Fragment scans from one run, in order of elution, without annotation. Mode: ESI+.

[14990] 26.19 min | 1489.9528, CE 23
over 30%: m/z 201.8772, 292.2017, 490.9635, 556.5887, 590.1799, 950.9939, 1397.9304

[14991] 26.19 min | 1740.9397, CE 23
over 30%: m/z 337.8864, 1064.7512

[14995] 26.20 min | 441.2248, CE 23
over 30%: m/z 441.2244
up to 10%: m/z 51.0489, 71.0016, 202.0657, 432.2269

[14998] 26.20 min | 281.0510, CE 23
over 30%: m/z 55.0053, 66.9535, 72.0335, 271.0989, 276.0061, 281.0521

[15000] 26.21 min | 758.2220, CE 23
over 30%: m/z 299.0618, 355.0703, 359.0291, 415.0366, 429.0891, 503.1069
10 to 30%: m/z 221.0845, 239.0949, 281.0508
up to 10%: m/z 80.9481, 149.0448, 167.0555, 184.0727, 225.0433, 268.0014, 295.1039, 341.0191, 758.2206

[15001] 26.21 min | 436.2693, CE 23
over 30%: m/z 53.4481, 56.6321, 64.6975, 80.3163, 103.0038, 110.1344, 134.8439, 139.3742, 160.2767, 203.3553, 268.4303

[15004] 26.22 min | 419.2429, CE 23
over 30%: m/z 62.9644, 74.0097, 144.1001, 185.1580, 262.7533, 267.7448, 347.9169

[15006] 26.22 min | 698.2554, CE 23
over 30%: m/z 80.9477, 121.8379, 146.9245, 221.0849, 239.0948, 295.1028, 303.9512, 338.0407, 369.1229, 520.0843, 645.9524

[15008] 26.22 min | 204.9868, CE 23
over 30%: m/z 204.9869
10 to 30%: m/z 84.9600, 88.9781, 112.0771, 193.0080

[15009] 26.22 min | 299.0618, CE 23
over 30%: m/z 62.4491, 69.4245, 81.6426, 87.6430, 102.0124, 132.5917, 184.3027, 299.0615

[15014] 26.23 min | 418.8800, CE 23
over 30%: m/z 65.8860, 69.0123, 98.9221, 331.9894

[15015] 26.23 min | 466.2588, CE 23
over 30%: m/z 50.0247, 228.0349, 356.3632, 446.9824

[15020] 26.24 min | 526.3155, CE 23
over 30%: m/z 73.9794, 97.0234, 103.8690, 354.8371, 438.4373

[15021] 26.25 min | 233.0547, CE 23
over 30%: m/z 233.0545
10 to 30%: m/z 63.9588, 103.8868, 152.0629, 185.1942

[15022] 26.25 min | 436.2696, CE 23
over 30%: m/z 112.9534, 124.8760, 153.1977, 293.1299

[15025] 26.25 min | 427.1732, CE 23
over 30%: m/z 203.0850, 427.1725
10 to 30%: m/z 58.9477, 61.9355, 92.0514, 100.0104, 125.8559, 212.8304, 276.7987, 369.9674

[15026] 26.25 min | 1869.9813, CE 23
over 30%: m/z 160.9990, 171.9493, 334.2161, 389.3760, 487.4348, 567.1844, 573.6748, 635.2197, 1226.0106, 1295.0117, 1352.0470, 1548.2666

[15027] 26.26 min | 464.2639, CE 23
over 30%: m/z 65.0224, 202.0657, 366.2531, 401.1588

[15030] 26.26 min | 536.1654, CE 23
over 30%: m/z 202.0659, 260.0958, 281.0510, 299.0614, 415.0359, 503.1065
10 to 30%: m/z 132.1406, 154.0700, 277.9968, 312.1726

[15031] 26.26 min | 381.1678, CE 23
over 30%: m/z 381.1670
up to 10%: m/z 60.9619, 62.7557, 81.4524, 82.2061, 95.8041, 147.7630, 173.4584, 183.1626, 183.7565, 302.5692

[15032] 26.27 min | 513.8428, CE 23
over 30%: m/z 78.0952, 88.9949, 142.0903, 398.4191, 479.8305

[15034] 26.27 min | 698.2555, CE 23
over 30%: m/z 79.1332, 79.5133, 84.4069, 89.5352, 202.0890, 471.8904

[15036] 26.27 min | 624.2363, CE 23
over 30%: m/z 79.1625, 82.2602, 87.3439, 95.7592, 157.2090, 221.0844, 240.9504

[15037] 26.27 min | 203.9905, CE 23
over 30%: m/z 203.9902
10 to 30%: m/z 85.0738, 88.9783

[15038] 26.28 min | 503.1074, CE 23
over 30%: m/z 84.0015, 216.7878, 238.7686, 281.0501, 299.0622, 373.3426, 415.0362, 418.0103, 472.0141

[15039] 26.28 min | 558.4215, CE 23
over 30%: m/z 65.0482, 67.7662, 95.2930, 98.3215, 103.7173, 106.6601, 125.4543, 131.6555, 147.7187, 218.4896, 302.8021, 309.8452, 387.5242

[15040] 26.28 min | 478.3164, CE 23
over 30%: m/z 88.1118, 171.2214, 189.0477, 217.8306, 318.1165, 338.2245, 421.9317

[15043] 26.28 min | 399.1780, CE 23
over 30%: m/z 399.1777
up to 10%: m/z 88.9782, 201.7601, 202.0655, 246.9035, 252.2513

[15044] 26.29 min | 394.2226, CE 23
over 30%: m/z 116.1134, 225.0828, 341.1264

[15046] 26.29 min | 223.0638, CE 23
over 30%: m/z 223.0636
10 to 30%: m/z 95.9852, 169.0072

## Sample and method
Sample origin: Homo sapiens
Mass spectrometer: Thermo Orbitrap Exploris 240
Material: cultured fibroblast cells
Treatment: HCMV infection (TB40/E-GFP)
Strain: HFF-hTERT fibroblasts
Time: 72 hours post infection
Sample: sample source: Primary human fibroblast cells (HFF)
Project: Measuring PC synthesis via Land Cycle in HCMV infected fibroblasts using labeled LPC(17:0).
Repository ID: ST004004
